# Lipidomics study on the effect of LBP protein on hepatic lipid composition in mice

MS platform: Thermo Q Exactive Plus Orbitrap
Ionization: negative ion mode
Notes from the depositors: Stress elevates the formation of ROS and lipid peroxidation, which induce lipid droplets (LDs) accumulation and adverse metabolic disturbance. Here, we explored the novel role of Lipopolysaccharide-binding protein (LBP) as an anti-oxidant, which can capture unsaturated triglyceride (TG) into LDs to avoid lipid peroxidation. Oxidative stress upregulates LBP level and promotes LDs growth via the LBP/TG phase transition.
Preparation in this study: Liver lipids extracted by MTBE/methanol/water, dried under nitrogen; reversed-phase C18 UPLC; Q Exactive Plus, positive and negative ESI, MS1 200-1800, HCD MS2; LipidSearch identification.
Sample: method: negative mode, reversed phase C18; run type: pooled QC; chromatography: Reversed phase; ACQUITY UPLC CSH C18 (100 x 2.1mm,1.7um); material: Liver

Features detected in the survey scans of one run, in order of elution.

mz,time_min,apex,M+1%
912.5326,11.54,1.2e5,-
1233.7245,11.54,1.2e5,101
642.5639,11.54,1.1e5,-
699.4735,11.54,8.1e4,68
994.5928,11.56,7.7e5,54
848.5889,11.56,6.7e5,49
786.5229,11.56,5.3e5,55
214.6545,11.56,2.5e5,-
1062.5799,11.56,2.4e5,65
988.5781,11.56,2.0e5,65
820.6093,11.56,1.9e5,-
239.9012,11.56,1.8e5,-
854.5109,11.56,1.7e5,-
301.5439,11.56,1.7e5,-
1004.5495,11.56,1.5e5,79
875.6094,11.56,1.5e5,-
214.9055,11.56,1.4e5,-
942.5806,11.56,1.3e5,-
214.6611,11.56,1.3e5,-
910.5813,11.56,1.0e5,-
940.5289,11.56,9.9e4,-
1056.5633,11.56,9.9e4,-
1072.5349,11.56,8.2e4,-
1130.5661,11.56,7.9e4,-
564.5329,11.58,5.2e5,36
678.5256,11.58,3.3e5,43
649.5495,11.58,2.4e5,55
709.4539,11.58,1.9e5,-
798.5972,11.58,1.3e5,-
320.8841,11.58,1.2e5,-
852.5688,11.58,1.1e5,-
589.5169,11.58,1.0e5,-
341.1067,11.58,9.1e4,-
654.5636,11.58,8.6e4,-
782.5662,11.60,8.5e5,53
707.5241,11.60,7.2e5,49
653.4884,11.60,5.4e5,55
663.5171,11.60,5.2e5,41
706.5259,11.60,1.5e5,-
1558.1702,11.60,1.5e5,111
763.4021,11.60,1.1e5,-
1310.0900,11.60,9.3e4,-
339.2517,11.60,7.9e4,-
214.9983,11.63,1.2e5,-
241.0237,11.63,8.6e4,-
255.1584,11.63,7.8e4,-
948.5125,11.65,6.2e5,49
874.5084,11.65,4.4e5,61
888.5691,11.65,3.1e5,57
1490.1074,11.65,3.0e5,83
1016.4997,11.65,2.5e5,35
958.4672,11.65,2.3e5,41
1010.4837,11.65,1.9e5,-
896.4995,11.65,1.7e5,-
842.5174,11.65,1.6e5,-
864.5011,11.65,1.3e5,-
964.4867,11.65,9.5e4,-
1026.4552,11.65,9.4e4,-
898.4769,11.65,8.2e4,-
802.5091,11.67,3.4e5,55
942.4961,11.67,3.3e5,47
890.4799,11.67,3.3e5,65
829.5253,11.67,2.1e5,-
828.5151,11.67,1.9e5,-
858.5322,11.67,1.7e5,-
870.4965,11.67,1.6e5,-
894.4443,11.67,9.7e4,-
1174.2847,11.69,9.6e5,100
1173.2840,11.69,8.1e5,-
223.0265,11.69,6.8e5,-
239.0579,11.69,5.8e5,-
908.5447,11.69,5.0e5,52
816.6085,11.69,4.9e5,-
764.5562,11.69,4.1e5,53
313.0762,11.69,3.6e5,-
940.4949,11.69,2.9e5,63
992.5102,11.69,2.2e5,56
1165.2547,11.69,2.1e5,-
1541.1283,11.69,2.1e5,-
1563.1091,11.69,2.0e5,-
714.5404,11.69,1.6e5,-
1164.2560,11.69,1.6e5,-
878.5292,11.69,1.4e5,-
879.5395,11.69,1.3e5,-
1167.2519,11.69,1.2e5,-
778.5720,11.71,8.6e5,50
652.5408,11.71,7.8e5,-
892.6390,11.71,4.9e5,54
998.5287,11.71,4.8e5,58
679.5593,11.71,3.7e5,50
852.5240,11.71,3.2e5,42
924.5260,11.71,3.0e5,48
894.6226,11.71,2.4e5,45
1066.5136,11.71,1.9e5,53
698.5454,11.71,1.9e5,-
1008.4830,11.71,1.5e5,-
896.6324,11.71,1.2e5,-
920.5114,11.71,1.1e5,-
976.5325,11.71,7.9e4,-
653.5442,11.74,9.4e5,42
868.6048,11.74,9.3e5,54
817.6065,11.74,6.1e5,52
628.5226,11.74,4.2e5,40
803.5595,11.74,2.9e5,-
855.5909,11.74,2.8e5,-
832.6525,11.74,2.0e5,-
704.5410,11.74,2.0e5,-
730.5582,11.74,1.5e5,-
936.5941,11.74,1.4e5,-
754.6168,11.74,1.3e5,-
898.5748,11.74,1.2e5,-
879.5908,11.74,9.4e4,-
805.6398,11.76,5.7e5,59
873.6291,11.76,1.3e5,-
839.6313,11.76,1.2e5,-
1550.8827,11.78,6.4e5,92
1618.8691,11.78,1.9e5,93
974.6163,11.78,1.7e5,-
820.6048,11.81,4.6e5,45
934.5607,11.81,2.7e5,37
979.6304,11.83,6.6e5,52
943.6698,11.83,3.2e5,48
842.6249,11.83,3.1e5,-
1047.6182,11.83,2.4e5,60
1020.6092,11.83,2.0e5,-
920.6393,11.83,1.9e5,58
705.5748,11.83,1.9e5,45
1034.7316,11.83,1.8e5,86
1011.6572,11.83,1.1e5,-
1115.6039,11.83,1.1e5,-
973.6133,11.83,1.1e5,-
210.9138,11.83,1.1e5,-
736.5640,11.83,1.1e5,-
969.5958,11.83,1.1e5,-
1041.6018,11.83,1.0e5,63
869.6485,11.83,1.0e5,-
835.6261,11.83,1.0e5,-
783.6321,11.83,1.0e5,-
755.5742,11.83,8.1e4,-
828.5847,11.85,5.2e5,-
952.6218,11.85,4.0e5,-
857.6702,11.85,2.3e5,62
658.5418,11.85,2.0e5,-
239.9476,11.85,1.8e5,-
733.5398,11.85,1.6e5,-
390.8678,11.85,1.2e5,-
834.6323,11.85,1.1e5,-
902.6156,11.85,9.7e4,67
826.6373,11.88,9.4e5,52
1279.8180,11.88,3.9e5,66
866.6215,11.88,3.2e5,48
914.6060,11.88,3.2e5,51
816.6092,11.88,2.4e5,-
976.6894,11.88,1.6e5,-
761.5894,11.88,9.8e4,-
766.5724,11.88,8.7e4,-
1347.8065,11.88,8.7e4,-
982.5940,11.88,8.5e4,-
953.6158,11.90,9.0e5,46
870.5592,11.90,7.7e5,55
910.6499,11.90,4.2e5,-
906.5408,11.90,4.2e5,49
807.6131,11.90,3.5e5,37
917.6528,11.90,3.0e5,58
938.5457,11.90,2.5e5,53
757.6160,11.90,1.9e5,-
875.6019,11.90,1.9e5,51
947.5983,11.90,1.8e5,-
974.5281,11.90,1.6e5,65
963.5699,11.90,1.6e5,-
204.4099,11.90,1.5e5,-
1008.7157,11.90,1.4e5,-
1089.5898,11.90,1.2e5,56
985.6382,11.90,1.1e5,-
1015.5857,11.90,9.7e4,74
914.5464,11.92,5.9e5,53
1263.8231,11.92,4.3e5,71
808.5781,11.92,1.5e5,-
924.4982,11.92,1.4e5,-
896.6314,11.92,1.4e5,-
901.5970,11.92,1.1e5,-
1006.5310,11.92,9.4e4,67
943.5867,11.92,8.6e4,70
1021.6029,11.95,3.5e5,56
982.5344,11.95,3.1e5,47
1161.7292,11.95,2.2e5,63
1219.7979,11.95,2.1e5,87
836.5314,11.95,1.9e5,40
1050.5199,11.95,1.2e5,-
640.5316,11.95,1.2e5,-
732.5506,11.95,1.1e5,-
729.5490,11.95,1.1e5,-
904.5185,11.95,1.0e5,-
695.5232,11.95,8.2e4,-
752.5562,11.97,4.5e5,39
890.6346,11.97,4.1e5,53
860.5950,11.97,2.7e5,45
872.6346,11.97,2.0e5,-
928.5806,11.97,9.1e4,-
770.4920,11.99,6.4e5,48
318.7350,11.99,4.6e5,-
678.5560,11.99,3.6e5,-
299.9171,11.99,1.9e5,-
602.5255,12.01,5.8e5,45
1193.7832,12.01,5.4e5,67
629.5445,12.01,2.9e5,41
609.5544,12.01,2.1e5,34
894.6572,12.01,1.9e5,56
691.4611,12.01,1.9e5,39
847.6534,12.01,1.1e5,-
911.6432,12.04,7.0e5,47
979.6306,12.04,2.8e5,-
755.5639,12.04,2.0e5,66
333.1332,12.04,1.6e5,-
593.4547,12.04,9.8e4,-
1345.6990,12.04,9.5e4,65
1048.6208,12.04,8.2e4,-
1115.6034,12.04,7.6e4,-
1209.7247,12.06,5.9e5,73
888.6738,12.06,3.2e5,52
819.6263,12.06,2.9e5,32
1178.7723,12.06,2.4e5,80
1277.7116,12.06,2.2e5,74
960.6660,12.06,1.3e5,-
294.9513,12.06,1.1e5,-
1004.6142,12.06,8.2e4,-
809.5855,12.06,7.7e4,-
868.6398,12.08,7.7e5,50
872.5719,12.08,3.5e5,54
940.5585,12.08,1.6e5,68
919.6222,12.08,9.1e4,-
1008.5490,12.08,8.0e4,77
848.5746,12.11,4.8e5,56
802.5567,12.11,4.5e5,-
682.5959,12.11,3.3e5,51
764.5012,12.11,3.1e5,47
916.5632,12.11,2.3e5,51
712.5618,12.11,1.4e5,41
672.5670,12.11,1.4e5,-
863.6619,12.11,1.3e5,-
984.5486,12.11,1.3e5,-
699.5862,12.11,8.3e4,-
922.5734,12.11,7.9e4,-
656.5803,12.13,7.7e5,46
738.4851,12.13,6.5e5,41
242.9417,12.13,3.6e5,-
934.6504,12.13,3.6e5,60
646.5515,12.13,2.9e5,46
820.5833,12.13,2.8e5,51
1152.7567,12.13,2.7e5,65
673.5701,12.13,1.8e5,45
1496.9131,12.13,1.5e5,92
762.5981,12.13,1.1e5,-
1484.9127,12.13,9.5e4,-
724.5678,12.13,8.5e4,-
316.9457,12.15,6.1e5,-
248.9588,12.15,5.7e5,-
640.5412,12.15,5.5e5,-
452.9200,12.15,4.1e5,-
1213.7605,12.15,3.8e5,64
520.9070,12.15,2.7e5,-
446.9030,12.15,2.6e5,-
667.5597,12.15,2.6e5,-
326.9011,12.15,2.4e5,-
367.9041,12.15,2.2e5,-
306.9171,12.15,1.5e5,-
530.8627,12.15,1.4e5,-
582.8775,12.15,1.4e5,-
203.0584,12.15,1.1e5,-
435.8912,12.15,1.1e5,-
1235.7411,12.15,9.7e4,75
510.8783,12.15,9.0e4,-
456.8586,12.15,8.4e4,-
664.5862,12.15,8.2e4,-
436.8749,12.15,8.1e4,-
316.7369,12.18,1.0e6,-
641.5444,12.18,7.2e5,39
394.8881,12.18,5.0e5,-
384.9329,12.18,4.3e5,-
378.9159,12.18,4.0e5,-
864.5704,12.18,2.4e5,49
462.8755,12.18,1.9e5,-
788.6137,12.18,1.8e5,57
588.8948,12.18,1.5e5,-
362.9385,12.18,1.3e5,-
247.8081,12.18,1.3e5,-
932.5610,12.18,1.1e5,-
442.8915,12.18,1.1e5,-
306.9354,12.18,9.4e4,-
598.8506,12.18,9.2e4,-
380.7116,12.18,7.9e4,-
368.8869,12.18,7.8e4,-
758.5667,12.20,6.0e5,51
702.5411,12.20,3.2e5,43
310.9289,12.20,2.9e5,-
514.8898,12.20,2.1e5,-
692.5404,12.20,2.0e5,-
894.5425,12.20,1.2e5,43
374.9042,12.20,1.0e5,-
304.9124,12.20,9.5e4,-
468.8937,12.20,7.9e4,-
822.5978,12.22,9.3e5,58
890.5859,12.22,1.9e5,-
276.7974,12.22,1.3e5,-
254.9151,12.22,1.2e5,-
211.8810,12.22,1.2e5,-
238.9300,12.22,8.9e4,-
840.6529,12.25,7.3e5,57
914.5461,12.25,5.8e5,60
796.5432,12.25,5.2e5,47
940.6668,12.25,3.3e5,55
982.5336,12.25,2.9e5,55
808.5817,12.25,2.4e5,-
864.5289,12.25,2.0e5,53
836.5312,12.25,1.8e5,43
612.5540,12.25,1.7e5,48
698.5830,12.25,1.6e5,-
908.6399,12.25,1.4e5,-
904.5176,12.25,1.1e5,-
923.5668,12.25,1.1e5,-
889.6680,12.25,9.8e4,-
924.4992,12.25,9.0e4,-
932.5145,12.25,8.9e4,-
758.4915,12.27,9.5e5,39
899.6428,12.27,5.9e5,52
862.6430,12.27,5.8e5,45
666.5563,12.27,4.4e5,-
920.6454,12.27,3.9e5,55
844.6390,12.27,3.8e5,57
708.6108,12.27,3.4e5,45
693.5746,12.27,1.9e5,-
668.5547,12.27,1.6e5,-
676.5849,12.29,1.0e6,45
896.5433,12.29,4.1e5,-
732.4758,12.29,3.3e5,-
996.6094,12.29,1.7e5,-
1496.9130,12.29,1.3e5,-
654.5644,12.29,1.1e5,51
638.5701,12.29,8.7e4,-
928.6214,12.32,5.4e5,59
914.6506,12.32,4.4e5,-
256.9532,12.32,4.0e5,-
882.6238,12.32,3.9e5,-
902.6065,12.32,3.6e5,-
1084.7078,12.32,2.8e5,-
230.9540,12.32,1.5e5,-
210.9479,12.32,1.4e5,-
493.2389,12.32,8.6e4,-
204.9386,12.32,7.8e4,-
650.5697,12.34,8.7e5,43
1061.6320,12.34,5.7e5,55
704.5554,12.34,4.8e5,37
915.6228,12.34,4.4e5,64
1055.6148,12.34,2.8e5,58
377.2702,12.34,2.3e5,-
565.5169,12.34,2.0e5,36
1071.5849,12.34,1.9e5,-
983.6161,12.34,1.7e5,-
270.2138,12.34,8.0e4,-
987.6278,12.36,6.5e5,48
1003.6000,12.36,5.8e5,48
886.6486,12.36,5.4e5,-
1738.3286,12.36,4.5e5,128
939.5765,12.36,3.8e5,43
874.6609,12.36,3.6e5,48
909.6339,12.36,3.1e5,-
657.5087,12.36,2.3e5,-
971.6525,12.36,2.2e5,70
1002.5933,12.36,2.1e5,-
231.4147,12.36,1.1e5,-
211.0957,12.36,9.8e4,-
888.6560,12.36,8.9e4,-
214.9923,12.36,7.8e4,-
214.6683,12.39,7.0e5,-
214.4241,12.39,5.5e5,17
858.7708,12.39,3.5e5,-
214.6749,12.39,3.0e5,-
941.6322,12.39,2.9e5,67
936.6664,12.39,2.3e5,65
227.1270,12.39,1.1e5,-
301.5439,12.41,3.3e5,-
1712.3138,12.41,1.9e5,119
1644.3275,12.43,1.0e6,100
223.0264,12.43,9.0e5,-
313.0763,12.43,7.4e5,-
239.0578,12.43,7.0e5,-
726.6212,12.43,6.3e5,49
806.6026,12.43,3.3e5,34
690.5357,12.43,1.5e5,-
314.2398,12.43,1.0e5,-
680.5790,12.43,9.2e4,-
272.2295,12.43,7.7e4,-
208.1644,12.46,8.8e5,-
683.5232,12.46,8.1e5,39
863.6806,12.46,8.1e5,62
639.5172,12.46,8.0e5,42
207.9199,12.46,7.3e5,16
832.5642,12.46,4.8e5,-
208.1707,12.46,4.0e5,-
883.6173,12.46,3.8e5,42
